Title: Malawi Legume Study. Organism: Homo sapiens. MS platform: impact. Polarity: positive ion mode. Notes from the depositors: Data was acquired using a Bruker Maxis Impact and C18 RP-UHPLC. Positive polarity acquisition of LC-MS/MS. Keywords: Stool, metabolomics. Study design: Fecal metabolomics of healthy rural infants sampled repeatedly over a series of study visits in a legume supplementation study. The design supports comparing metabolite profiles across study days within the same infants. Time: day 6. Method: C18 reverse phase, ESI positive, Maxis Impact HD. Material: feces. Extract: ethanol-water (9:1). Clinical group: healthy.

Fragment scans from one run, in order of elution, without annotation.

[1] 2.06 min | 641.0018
[
151.0829=16.4
208.9976=14.5
224.9590=15.7
274.9217=15.7
287.9477=17.6
294.9508=18.2
366.1212=17.6
448.1105=13.8
453.5042=20.1
455.9903=23.3
469.5356=18.9
478.1602=20.1
480.0125=14.5
498.8839=15.7
518.0060=23.9
522.5126=15.1
538.0187=30.8
601.8568=17.6
602.0207=56.6
602.7757=17.0
603.0258=22.0
640.9938=100.0
]

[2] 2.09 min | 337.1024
[
101.0212=5.1
170.0322=8.9
185.0327=4.7
198.0010=4.5
214.1539=4.5
254.8314=3.6
255.0652=4.9
258.9202=4.9
264.9106=3.9
275.7098=5.1
276.7159=5.5
276.9654=5.1
283.0829=5.3
292.1318=6.5
292.9671=6.7
295.1906=5.7
304.0883=4.1
309.8909=4.9
317.0842=5.7
319.9083=4.1
332.2262=4.9
337.1016=100.0
]

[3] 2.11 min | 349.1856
[
93.0596=8.1
172.0329=6.2
211.0274=5.5
240.9484=8.8
241.0323=10.1
249.0172=6.5
254.9942=5.5
257.9516=7.5
285.0276=5.9
298.0439=10.4
301.2142=8.1
303.1838=22.8
315.1900=6.8
318.9334=6.8
319.0555=10.4
319.8888=9.4
321.1961=7.8
329.9488=8.5
331.9575=7.5
339.0130=10.7
346.2183=10.4
349.1829=100.0
]

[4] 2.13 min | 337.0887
[
95.0804=51.1
119.0460=55.8
164.8733=46.5
197.1364=65.1
215.0628=72.1
222.9435=65.1
254.1783=51.1
264.8821=51.1
274.8989=51.1
294.3218=100.0
295.8650=60.4
307.0972=58.1
312.0239=65.1
317.9790=37.2
319.2717=46.5
331.2151=37.2
]

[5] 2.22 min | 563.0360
[
220.8894=3.4
270.9937=3.3
271.0339=15.3
292.9747=4.5
293.0134=100.0
293.1900=3.9
294.0169=12.3
295.0146=5.2
326.9872=7.3
334.0399=4.4
342.1319=3.9
344.9893=10.2
346.9962=4.4
363.0137=16.1
438.0189=4.0
461.7099=3.4
464.3788=5.4
480.1861=3.2
515.4897=4.7
526.0777=3.3
532.9365=4.3
552.2970=3.4
]

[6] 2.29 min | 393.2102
[
125.0203=8.4
171.9600=7.9
183.1231=6.9
207.0148=9.1
216.0899=13.8
292.1130=7.2
294.9586=6.9
300.1108=7.2
303.1826=8.6
317.9993=7.2
321.2094=7.4
337.1986=9.1
345.1859=7.7
348.7155=8.6
349.1430=8.9
350.1701=7.7
354.0213=7.4
366.1540=11.6
367.0687=7.4
374.0110=7.9
391.4361=8.1
393.2133=100.0
]

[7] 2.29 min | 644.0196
[
170.0175=3.8
201.0117=4.7
232.0403=3.1
316.3791=4.6
331.2031=3.9
353.0796=3.3
365.3387=4.2
432.0425=3.5
462.9733=4.6
467.9734=4.6
468.3176=5.6
481.1107=4.4
546.9050=3.3
550.1837=4.2
561.4207=4.3
563.7644=3.2
569.1146=4.6
602.0210=11.0
637.9579=4.2
640.9341=3.9
641.0038=20.3
644.0135=100.0
]

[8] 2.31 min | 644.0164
[
133.0424=6.7
334.0968=5.6
364.0639=5.6
364.8253=7.4
378.9798=7.8
388.1230=8.2
404.1922=6.5
429.1685=6.7
435.9997=6.5
444.9754=6.9
495.2683=6.5
504.0470=5.6
522.0079=5.4
555.4448=5.4
559.0886=5.6
598.4694=6.7
602.0164=19.7
618.2906=5.6
630.8756=6.9
640.9180=10.6
641.0031=24.7
644.0100=100.0
]

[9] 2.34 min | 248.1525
[
94.1042=10.4
98.9732=7.4
104.0647=12.2
112.1160=14.0
115.1027=8.4
119.0529=9.9
136.0464=6.1
155.1185=22.1
174.0133=6.4
180.0235=6.6
183.0618=6.6
203.2284=12.5
213.0731=6.4
213.1753=7.4
224.1332=9.4
225.0936=100.0
226.0995=17.6
227.8174=7.1
228.1407=8.6
229.2070=45.3
232.9903=7.9
248.1522=38.9
]

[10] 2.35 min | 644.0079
[
310.9882=3.4
311.9381=3.3
331.1583=3.3
337.2047=3.0
365.0803=3.0
391.1068=3.1
440.3707=3.1
476.9921=4.7
494.9260=3.3
510.5042=3.4
518.9868=3.3
534.4830=3.1
542.0052=4.6
565.2612=3.1
579.2229=3.4
581.8851=3.3
582.0161=7.3
602.0193=9.1
629.8498=4.2
641.0045=13.2
641.5013=3.3
644.0094=100.0
]

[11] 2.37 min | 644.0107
[
125.9909=5.0
254.9249=4.3
331.2188=4.2
336.9587=4.3
345.9223=4.3
351.1447=4.0
409.9008=4.5
415.9843=4.5
446.8392=4.3
455.9880=4.2
476.0045=4.3
520.4290=4.3
530.9216=4.2
537.9506=4.3
559.6172=4.2
565.7135=5.2
602.0170=12.0
617.9937=7.5
622.0388=4.7
641.0034=18.8
641.5117=10.7
644.0125=100.0
]

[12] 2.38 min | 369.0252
[
81.0692=58.3
126.0563=68.8
143.9942=54.2
156.9975=95.8
161.1284=54.2
168.0067=52.1
209.9748=70.8
228.9813=60.4
243.9164=60.4
243.9432=77.1
255.9788=54.2
296.9344=70.8
298.1735=54.2
300.9580=70.8
335.8978=68.8
338.6939=75.0
338.9996=68.8
339.2166=75.0
339.2425=100.0
340.0174=56.2
351.1512=56.2
357.7713=62.5
]

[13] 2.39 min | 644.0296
[
251.0224=19.4
269.0036=19.4
331.9665=18.8
333.3271=18.8
336.0697=20.0
345.8539=16.5
377.0948=17.1
426.6786=16.5
455.1878=16.5
472.8917=18.8
506.5171=27.7
568.4805=17.7
583.0153=16.5
602.0232=45.3
617.9648=16.5
622.0187=17.7
623.0359=20.6
630.4451=20.0
640.7821=16.5
641.0074=100.0
641.5101=74.7
642.0115=30.6
]

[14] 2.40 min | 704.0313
[
86.9050=8.3
310.0784=11.7
355.2149=7.7
373.0251=11.7
374.9582=7.4
401.7521=11.7
417.3145=10.5
445.7786=12.9
460.0395=8.0
508.1505=9.8
560.1259=11.1
568.4349=7.1
569.1761=7.4
608.8364=8.0
616.4873=7.7
622.0424=11.7
641.0211=7.1
643.9203=10.2
644.0073=100.0
645.0016=14.8
647.9872=7.4
677.2233=8.9
]

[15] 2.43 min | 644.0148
[
102.0568=4.0
207.0616=3.9
214.9342=5.0
242.9346=5.0
314.0421=5.9
336.8014=5.3
373.9651=6.4
412.0040=5.8
499.8906=5.1
508.9285=4.7
510.1252=6.7
526.9034=5.0
549.2056=4.5
595.1093=4.3
599.9470=4.7
601.9817=6.3
602.0234=17.8
602.8375=4.7
637.9656=5.6
641.0040=19.7
641.5084=10.1
644.0071=100.0
]

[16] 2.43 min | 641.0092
[
126.0512=12.6
178.0513=12.0
197.0715=13.1
338.9485=12.6
442.3658=21.3
470.4734=13.7
471.7730=13.7
513.7131=12.0
523.3340=13.1
540.0075=15.8
541.9976=14.2
561.2059=16.9
565.2570=12.6
578.9473=13.7
582.8669=15.3
595.8402=12.6
597.7041=14.2
601.9828=19.1
602.0215=44.3
614.7430=14.2
622.0405=24.6
641.0084=100.0
]

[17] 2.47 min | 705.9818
[
84.9111=9.4
179.0912=9.1
238.9963=11.5
255.0867=7.7
319.9905=7.7
364.8820=8.3
409.1798=9.7
426.1614=8.9
444.8947=8.9
446.8017=11.5
527.4409=7.7
529.1315=7.7
602.0138=10.3
606.3893=8.6
618.1700=8.0
622.0297=21.5
643.9334=13.0
644.0117=100.0
645.0115=12.4
652.2127=11.5
703.2757=7.7
705.9883=10.6
]

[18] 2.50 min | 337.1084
[
144.0035=7.0
148.8959=5.3
159.0075=5.3
192.1059=4.3
198.9832=4.6
232.9183=3.9
238.0674=3.9
244.9675=4.3
247.9336=6.0
251.1673=6.8
277.8251=6.5
308.8496=5.8
313.1695=4.3
313.1994=4.8
315.0881=7.5
315.3660=5.1
327.0867=8.5
329.2102=4.1
329.9249=6.3
331.2073=7.0
337.1051=100.0
]

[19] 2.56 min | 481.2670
[
91.0405=6.9
180.9864=5.8
206.9902=5.8
214.9109=6.9
221.0104=7.2
233.9804=6.9
234.0010=5.8
236.0194=8.0
237.8607=6.1
292.0222=7.5
320.6911=5.8
372.9913=7.5
380.0124=11.4
385.9164=11.6
397.2083=8.9
405.1753=8.6
427.0111=8.0
442.0482=7.5
451.0027=9.4
452.5359=8.6
460.2099=6.9
481.2598=100.0
]

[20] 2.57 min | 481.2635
[
85.0459=6.3
191.0160=7.5
204.8995=6.3
246.0729=7.2
253.1296=6.6
265.0714=6.6
308.9695=6.6
320.1479=7.2
321.8707=6.6
337.0085=6.9
355.8845=8.6
373.9825=7.5
384.1968=9.2
394.7130=8.4
425.6681=8.1
431.1436=6.6
437.8435=8.6
446.8920=9.5
447.1255=7.2
455.2377=7.5
455.2784=11.2
481.2654=100.0
]

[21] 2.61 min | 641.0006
[
140.0683=30.1
187.1483=34.3
189.9624=31.5
210.9641=32.9
226.1238=28.8
294.7905=43.8
316.0544=30.1
436.3325=38.4
441.0852=30.1
481.4739=35.6
500.5201=35.6
516.1058=35.6
524.9105=30.1
540.0105=38.4
551.0456=41.1
575.8740=37.0
583.9801=46.6
602.0145=100.0
603.0238=37.0
619.8879=30.1
619.9593=43.8
641.0078=56.2
]

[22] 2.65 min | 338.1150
[
103.0743=25.0
120.0813=19.2
135.1166=23.1
155.1209=23.1
157.0156=20.2
205.1026=33.6
206.1141=23.1
244.9686=28.8
253.0460=34.6
257.1078=26.0
269.0618=20.2
274.0374=18.3
285.0970=21.2
294.9984=23.1
296.2181=37.5
301.8852=19.2
303.1774=23.1
312.9052=23.1
313.2117=32.7
316.9662=17.3
331.2020=20.2
338.1102=100.0
]

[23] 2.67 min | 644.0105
[
83.9677=3.2
145.0674=3.9
161.0591=3.5
171.1177=3.9
283.1085=2.9
292.2386=3.3
309.9597=3.2
317.9257=2.7
318.7219=2.9
343.0208=2.8
371.0398=3.1
416.0369=3.3
448.9348=2.8
449.9146=3.2
581.0003=3.8
602.0264=5.4
603.0159=3.9
609.3267=3.4
622.0175=4.0
637.9646=4.3
641.0104=19.3
644.0092=100.0
]

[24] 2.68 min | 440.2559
[
75.0910=7.4
119.0484=18.7
147.0426=67.4
171.0214=7.4
184.0038=7.4
202.0169=9.4
206.1189=65.7
207.1188=13.6
219.1052=6.8
223.1449=20.4
238.0145=7.9
268.9137=7.6
276.2082=7.9
277.1922=19.8
286.0316=8.5
294.2139=25.5
295.1536=9.1
295.2164=9.6
324.9337=7.6
363.8960=9.1
378.1469=7.6
440.2502=100.0
]

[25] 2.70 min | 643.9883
[
132.9868=20.3
245.1495=19.5
253.1266=27.6
296.9399=20.3
384.4463=21.1
386.8911=21.1
392.8824=20.3
433.1285=21.1
453.9176=19.5
532.6575=24.4
533.2944=22.8
536.5583=22.8
538.7035=20.3
540.0089=24.4
575.0156=19.5
589.4924=24.4
598.8117=35.0
602.0256=99.2
603.0229=35.0
622.0070=39.0
622.0436=26.8
640.9948=100.0
]

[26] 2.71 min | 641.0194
[
195.1087=27.7
305.0871=26.7
308.9365=36.6
337.1041=41.6
356.3726=26.7
372.0739=25.7
400.9692=35.6
414.9800=24.8
421.4718=28.7
437.0549=25.7
473.0525=32.7
474.9411=29.7
480.9528=31.7
499.5844=27.7
520.2277=26.7
538.3516=46.5
561.4155=25.7
587.5913=31.7
601.9277=39.6
602.0164=63.4
622.8329=33.7
641.0148=100.0
]

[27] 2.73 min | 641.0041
[
144.0297=21.7
168.0928=20.2
171.0993=21.7
171.1152=19.4
204.1015=25.6
355.0628=27.9
372.9316=18.6
394.9570=21.7
395.0035=29.5
407.2608=18.6
426.2974=33.3
452.4231=20.2
505.0600=24.0
529.9846=20.2
531.5488=23.3
534.1414=22.5
538.1614=20.2
577.0596=27.9
602.0149=62.0
603.0081=19.4
631.0054=19.4
641.0034=100.0
]

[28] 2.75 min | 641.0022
[
149.0667=25.6
241.9064=15.0
246.9374=16.2
314.8990=14.4
369.9857=15.0
375.8676=14.4
391.9820=34.4
405.9176=22.5
406.0073=20.0
414.9902=16.9
438.3075=16.2
456.9398=15.6
459.9841=15.0
478.9825=16.9
485.9879=15.6
496.8724=19.4
507.2682=15.6
519.0727=16.2
538.0173=16.9
587.0252=15.6
602.0217=100.0
602.5032=20.0
]

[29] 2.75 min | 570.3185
[
86.0971=34.1
171.1041=28.0
196.8997=32.9
203.9812=36.6
207.0532=24.4
251.1222=25.6
264.9637=26.8
294.1699=28.0
301.8399=26.8
312.9152=24.4
315.1151=25.6
344.9568=37.8
420.0750=26.8
421.0105=36.6
430.1331=29.3
434.8680=30.5
480.1638=36.6
512.7754=28.0
536.9225=31.7
561.2128=39.0
568.4764=32.9
570.3148=100.0
]

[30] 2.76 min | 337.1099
[
158.9959=49.0
163.0435=100.0
173.0121=37.3
174.9875=72.6
216.9164=56.9
248.0180=41.2
272.9955=35.3
309.0386=64.7
314.2072=41.2
316.2352=33.3
317.1815=35.3
332.2287=39.2
334.9224=31.4
]

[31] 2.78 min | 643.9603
[
167.0658=14.3
174.8995=10.3
186.9596=13.0
203.1022=13.5
250.9846=15.7
274.8185=10.3
287.9536=9.9
303.1919=11.2
317.0327=13.5
329.1596=11.2
362.8473=16.2
462.9932=17.5
469.1861=13.5
512.9556=11.2
602.0227=34.5
602.9510=10.8
604.0234=14.8
622.0167=11.2
632.0971=11.7
641.0010=100.0
641.0865=10.8
641.5110=31.4
]

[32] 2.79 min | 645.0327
[
140.0734=65.9
201.0092=54.5
204.1029=59.1
220.0868=70.5
222.9898=59.1
239.9576=63.6
268.0716=63.6
312.1765=68.2
324.0847=54.5
383.4028=56.8
431.0507=72.7
460.9854=68.2
494.5153=79.5
517.3071=100.0
523.0910=59.1
544.9095=79.5
596.2218=72.7
596.8975=72.7
601.8503=63.6
602.9776=79.5
604.9964=100.0
640.9127=63.6
]

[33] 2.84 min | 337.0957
[
140.9621=50.0
197.0415=77.3
219.0148=50.0
232.9946=54.5
237.0534=40.9
250.9844=45.5
251.0494=36.4
259.0861=59.1
265.1366=81.8
269.9742=45.5
279.1450=45.5
284.1204=52.3
286.9308=38.6
310.9081=36.4
314.2127=36.4
331.2155=100.0
333.1360=50.0
]

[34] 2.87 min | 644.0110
[
149.0339=3.7
229.9149=4.6
245.9763=4.6
254.8708=4.0
269.8391=6.2
270.9832=5.0
290.9408=7.5
358.9553=4.0
365.3651=4.3
391.8580=4.2
420.0197=4.0
435.7209=4.3
461.0836=4.3
518.0220=4.3
554.6603=5.9
577.9515=5.6
602.0223=12.7
622.0177=4.6
640.9470=5.0
641.0038=12.7
641.9932=4.3
644.0089=100.0
]

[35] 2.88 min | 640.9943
[
213.9790=76.9
243.9554=100.0
262.9637=66.7
293.1128=84.6
304.0150=61.6
314.9786=71.8
335.0941=87.2
337.1115=59.0
352.9136=74.4
386.7930=87.2
393.9842=61.6
402.4869=94.8
439.1226=84.6
473.3803=87.2
480.9833=61.6
521.0190=74.4
538.0085=82.0
540.9579=71.8
573.4466=74.4
578.4070=71.8
579.0865=64.1
602.0259=97.4
]

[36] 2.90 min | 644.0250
[
164.0618=42.4
221.1460=39.0
228.9734=40.7
245.0765=47.4
267.0583=57.6
295.0171=40.7
369.1494=57.6
374.9485=47.4
387.0830=40.7
408.6882=40.7
503.4671=55.9
510.4781=52.5
540.0190=44.1
577.9459=50.9
580.8422=64.4
602.0005=69.5
605.1684=64.4
619.5778=50.9
622.0292=62.7
631.5236=50.9
640.7119=40.7
641.0108=100.0
]

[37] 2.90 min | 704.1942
[
166.0848=10.7
267.0667=8.5
395.0851=8.5
397.1020=7.6
420.0269=7.6
421.2339=8.5
440.0282=10.4
441.1075=8.5
478.4792=10.7
486.1320=10.1
486.8431=10.1
495.4222=10.1
513.3016=9.5
520.5177=9.8
548.6432=8.2
592.5296=7.6
602.0220=14.2
622.0247=12.6
644.0080=100.0
645.0233=11.7
700.6776=8.5
700.6977=10.4
]

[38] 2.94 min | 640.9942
[
89.0573=58.9
165.1020=52.9
272.1163=47.1
287.8472=51.0
303.1465=49.0
309.9960=58.9
313.9383=47.1
337.1027=45.1
373.8322=47.1
400.8965=62.8
415.9996=68.6
474.9283=54.9
496.8401=49.0
519.9955=45.1
524.0693=45.1
525.3586=54.9
529.9221=52.9
543.0176=54.9
543.9314=52.9
594.9409=72.6
599.4986=66.7
602.0265=100.0
]

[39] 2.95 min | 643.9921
[
145.0264=12.0
158.9086=12.0
179.1107=13.4
235.8972=13.4
247.9335=13.4
279.0059=13.4
350.9466=12.4
357.8889=13.4
372.0797=12.0
422.9190=12.9
439.8802=12.0
480.0091=14.4
516.9416=16.3
547.5414=16.3
569.5715=12.4
581.9977=12.4
602.0232=36.8
622.0257=17.7
640.8239=18.7
641.0055=100.0
641.5041=54.1
641.5458=22.5
]

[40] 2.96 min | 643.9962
[
95.0824=27.4
215.0854=26.4
266.9915=23.6
426.6955=22.7
428.1051=40.6
452.0310=32.1
462.7955=24.5
464.3242=24.5
467.1743=23.6
534.9482=26.4
562.7692=22.7
582.0146=31.1
584.7313=22.7
602.0245=94.4
610.0703=28.3
619.9530=22.7
620.4442=23.6
621.6685=26.4
632.7569=34.0
641.0013=100.0
641.0753=26.4
641.5058=76.4
]

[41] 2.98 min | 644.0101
[
145.0624=2.6
157.0891=2.9
207.0906=2.9
214.8507=2.6
284.9323=3.1
289.9101=2.6
354.7119=2.8
401.9824=2.8
458.8155=3.0
483.9242=3.4
487.8100=3.1
525.2840=3.1
546.7795=3.2
572.4365=3.1
587.2099=4.2
602.0279=6.4
602.1753=3.5
607.0334=3.2
623.0590=3.2
641.0034=23.2
641.5047=5.9
644.0112=100.0
]

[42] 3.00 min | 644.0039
[
205.0684=2.5
250.9584=3.2
339.1006=3.5
453.9389=2.7
463.1171=3.6
476.8709=3.4
492.8982=3.6
535.1047=2.7
539.9976=5.3
546.6664=3.3
559.6866=2.9
561.0185=2.9
568.1197=4.1
577.1958=2.6
602.0211=7.5
609.4537=4.9
624.0464=2.9
628.7991=3.5
629.5402=3.0
641.0074=6.7
641.3657=3.2
644.0082=100.0
]

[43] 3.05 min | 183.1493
[
85.0643=13.0
97.9672=12.8
100.0782=6.6
105.0369=4.7
113.9631=7.3
141.9576=9.4
144.0434=7.9
156.1110=4.9
156.1370=100.0
156.9776=3.8
157.1342=5.1
159.9696=15.9
161.1037=6.6
168.0305=5.1
170.9908=5.6
183.1470=83.3
]

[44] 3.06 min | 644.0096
[
206.1218=2.9
290.8415=2.7
292.8517=2.4
305.9051=2.4
450.0234=3.0
455.0693=2.4
458.9764=2.3
476.2687=2.5
477.9996=3.5
490.0804=2.3
563.5272=2.2
566.1174=2.7
574.9508=3.2
598.8945=2.3
602.0241=4.3
618.0274=2.4
622.0480=4.2
638.0126=2.7
640.9992=11.3
641.5065=8.8
642.3252=2.3
644.0102=100.0
]

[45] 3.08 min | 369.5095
[
99.9850=35.5
121.1035=33.3
149.1300=62.2
172.9975=34.4
177.9924=37.8
213.0388=44.4
231.0579=32.2
239.9987=44.4
241.9441=48.9
247.9290=83.3
275.1505=33.3
290.1748=43.3
290.6946=32.2
290.9298=35.5
298.3274=38.9
328.9948=31.1
329.9336=37.8
338.9988=74.5
339.6918=35.5
348.7156=35.5
358.0072=51.1
360.0174=100.0
]

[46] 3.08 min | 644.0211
[
226.9572=18.5
257.9944=23.9
285.9805=20.0
293.8960=24.6
327.9764=23.9
356.8405=20.0
359.6548=30.0
385.9960=22.3
425.1550=21.5
444.7155=24.6
506.0989=22.3
516.8139=23.9
518.0119=19.2
537.1691=24.6
544.3953=20.0
545.6910=21.5
547.8807=27.7
594.9472=23.1
595.0692=19.2
602.0325=48.5
634.2120=20.0
641.0058=100.0
]

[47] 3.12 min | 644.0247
[
178.9996=41.7
189.0578=43.3
198.0961=40.0
248.0705=43.3
254.9293=56.7
270.9817=58.3
339.2234=41.7
380.8805=40.0
384.7721=45.0
475.0262=55.0
514.9164=51.7
523.0412=53.3
539.9296=63.3
554.2790=45.0
560.7298=53.3
577.6268=53.3
582.0243=48.3
602.0313=90.0
603.0098=48.3
622.0341=55.0
637.9610=41.7
640.9860=100.0
]

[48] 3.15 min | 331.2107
[
149.0675=8.9
168.8670=3.7
174.9817=5.7
197.0852=4.4
210.9203=4.8
213.0284=4.8
224.0124=3.9
254.9492=4.3
255.1195=7.1
270.8748=4.3
276.0687=6.8
284.1815=4.4
287.1643=5.9
292.1647=4.6
300.9746=4.4
311.9632=4.3
324.8572=4.4
324.9054=5.3
329.1249=6.9
329.1634=5.2
329.1911=10.5
331.2086=100.0
]

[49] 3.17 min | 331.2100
[
85.0258=3.8
99.9853=4.9
121.0261=3.1
149.0567=10.8
150.0695=2.9
185.0389=4.3
214.8852=2.9
237.1514=4.4
269.1342=3.5
279.9197=3.7
288.9745=5.5
293.0597=3.2
299.8788=5.3
305.0373=2.9
311.1296=3.2
312.2547=3.7
314.0561=3.4
316.8657=4.4
317.9381=3.7
324.1717=5.3
329.1951=12.8
331.2094=100.0
]

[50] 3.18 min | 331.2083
[
127.0370=7.4
149.0658=9.3
156.0623=7.1
166.8827=4.6
198.0237=6.6
201.0630=8.2
202.1015=5.7
224.9275=6.0
236.0672=7.4
247.0512=5.7
250.9424=4.9
263.0483=10.1
269.1384=4.6
284.0557=5.7
284.0782=4.4
287.1191=6.8
306.0154=5.5
312.9604=6.0
317.8197=5.7
324.1571=9.3
329.1982=13.1
331.2129=100.0
]

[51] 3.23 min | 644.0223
[
125.9988=28.1
260.9109=28.9
282.0580=23.4
282.1930=19.5
287.1152=24.2
290.1576=20.3
292.1314=19.5
314.8170=19.5
365.0828=28.1
414.2348=27.4
440.1526=21.9
449.0380=27.4
470.2547=20.3
518.0032=20.3
520.9869=28.9
527.1049=21.9
577.8574=20.3
602.0323=51.6
604.0125=20.3
641.0041=100.0
641.2041=29.7
641.6122=24.2
]

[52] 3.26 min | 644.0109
[
86.0954=5.5
198.1380=10.4
328.7077=7.1
356.1863=7.3
389.0328=5.7
391.8333=7.1
414.2841=6.4
456.1571=6.0
459.8876=5.7
479.9916=5.7
485.1549=6.0
518.0135=11.9
541.0421=6.8
576.5211=6.8
599.1596=7.5
602.0224=17.0
604.0848=6.0
623.3809=6.6
641.0045=8.2
641.1627=5.7
641.4941=8.2
644.0108=100.0
]

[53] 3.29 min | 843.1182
[
120.0814=33.6
132.0999=24.2
208.1862=22.7
325.1732=24.2
359.9817=21.9
378.8611=39.8
475.7978=25.0
502.1261=28.9
515.9501=25.8
518.8554=21.9
614.5677=33.6
622.0300=39.8
658.9612=27.4
659.5341=24.2
719.8874=23.4
722.6371=24.2
785.7401=26.6
816.5093=30.5
832.4190=31.3
833.3807=22.7
836.1453=28.1
843.1194=100.0
]

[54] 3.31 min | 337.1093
[
84.9603=8.4
127.0912=11.7
135.1189=7.2
141.0153=7.5
189.0371=6.6
194.0130=13.0
197.0724=9.6
207.0433=6.6
251.0298=9.6
255.0897=6.3
265.9222=6.9
271.0108=7.8
277.9166=7.8
295.0095=7.5
303.1494=6.6
310.9190=7.5
329.0789=6.6
330.9309=7.5
331.2177=18.4
333.1083=7.5
335.1890=6.6
337.1053=100.0
]

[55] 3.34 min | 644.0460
[
168.9494=36.9
201.0127=31.0
202.9458=36.9
228.1322=40.5
281.1544=42.9
311.0612=39.3
337.2101=31.0
357.0496=39.3
378.1720=34.5
479.9895=38.1
483.1627=32.2
495.2276=32.2
496.8625=33.3
502.7103=36.9
518.0270=38.1
542.0163=40.5
603.0228=35.7
611.9321=34.5
640.9917=100.0
641.0413=38.1
641.5455=33.3
642.0199=38.1
]

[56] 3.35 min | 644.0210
[
227.9367=5.7
283.1167=5.3
322.0220=5.0
436.9050=6.1
445.9449=5.2
484.4971=5.5
500.4613=5.5
505.0346=5.7
522.6259=5.0
552.6056=5.3
555.4526=6.3
560.9132=5.0
563.3981=5.5
602.0281=12.7
622.0200=7.0
635.9951=5.3
637.9874=5.3
640.6970=5.2
641.0011=9.8
641.0338=6.5
641.5115=7.9
644.0122=100.0
]

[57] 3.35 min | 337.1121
[
113.0720=81.4
220.9443=55.8
221.0181=48.8
222.9437=53.5
228.9103=41.9
230.9453=41.9
245.1742=58.1
249.0432=55.8
273.0107=48.8
285.0125=41.9
289.2507=41.9
294.9128=100.0
295.8783=48.8
332.1628=37.2
335.1924=67.4
]

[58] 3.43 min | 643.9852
[
105.0701=22.8
205.0819=16.2
347.9240=20.6
357.2314=18.4
415.8662=16.9
425.9543=16.9
437.8857=20.6
456.0269=22.8
456.3221=19.8
471.3764=22.8
506.0123=19.1
518.8562=23.5
559.9781=22.8
581.9648=28.7
597.1735=17.6
602.0319=33.8
603.0308=22.1
625.9626=22.8
641.0062=100.0
641.3327=16.9
641.5214=22.1
642.1172=19.1
]

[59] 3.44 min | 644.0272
[
129.1023=45.2
270.8777=38.7
289.1018=50.0
311.9119=45.2
314.9448=38.7
330.8904=45.2
337.0982=50.0
401.9045=41.9
402.3867=48.4
406.1652=62.9
418.8752=40.3
459.8972=43.5
507.2231=41.9
522.3341=56.4
524.8984=51.6
532.0569=40.3
567.8887=43.5
578.5065=43.5
582.3799=40.3
599.0274=67.7
602.0220=100.0
641.0062=45.2
]

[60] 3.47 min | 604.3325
[
116.0291=9.9
141.0263=8.1
161.0133=6.6
193.0899=6.6
232.1257=6.9
272.8210=8.4
285.8962=6.6
326.8160=6.6
330.8992=6.9
363.1009=6.9
460.8783=7.5
481.7011=7.5
487.5887=6.9
502.1877=9.0
502.9182=9.0
514.9036=7.8
522.4961=8.7
527.2135=7.8
532.8970=7.8
601.3242=7.8
601.8595=11.1
604.3369=100.0
]

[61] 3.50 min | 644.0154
[
185.1329=9.0
199.1477=7.7
228.0017=11.6
281.1728=9.4
311.9487=14.2
391.1679=8.1
400.0823=7.7
413.8343=8.4
431.1272=12.3
453.1123=9.7
480.9799=11.3
481.5428=10.3
497.0817=12.3
497.2563=9.0
499.9901=10.3
556.3743=8.4
562.7794=10.0
563.7249=11.9
571.9279=9.4
602.0432=16.5
641.0601=11.0
644.0080=100.0
]

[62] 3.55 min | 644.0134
[
98.0981=5.7
124.9798=6.3
197.0455=6.8
213.1418=6.5
265.1647=5.7
278.9897=5.7
288.9738=5.7
305.9032=6.8
311.9500=5.7
321.2796=5.7
374.1759=5.7
414.1625=6.8
444.9529=6.3
541.9527=7.0
583.2028=6.1
587.3420=6.8
602.0198=7.6
640.9193=11.2
641.0060=26.2
641.5077=8.2
642.0141=8.2
644.0137=100.0
]

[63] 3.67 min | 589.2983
[
165.0824=2.3
167.1510=2.3
283.1270=2.5
343.1267=4.9
343.1670=100.0
344.1702=15.1
345.1751=4.5
361.1613=2.2
464.2223=3.1
465.2227=5.6
466.2303=9.0
467.2423=4.1
473.9464=2.4
481.3468=2.2
517.9921=2.0
520.9797=2.7
538.7616=2.1
586.0402=3.1
587.2911=5.2
589.3010=51.2
]
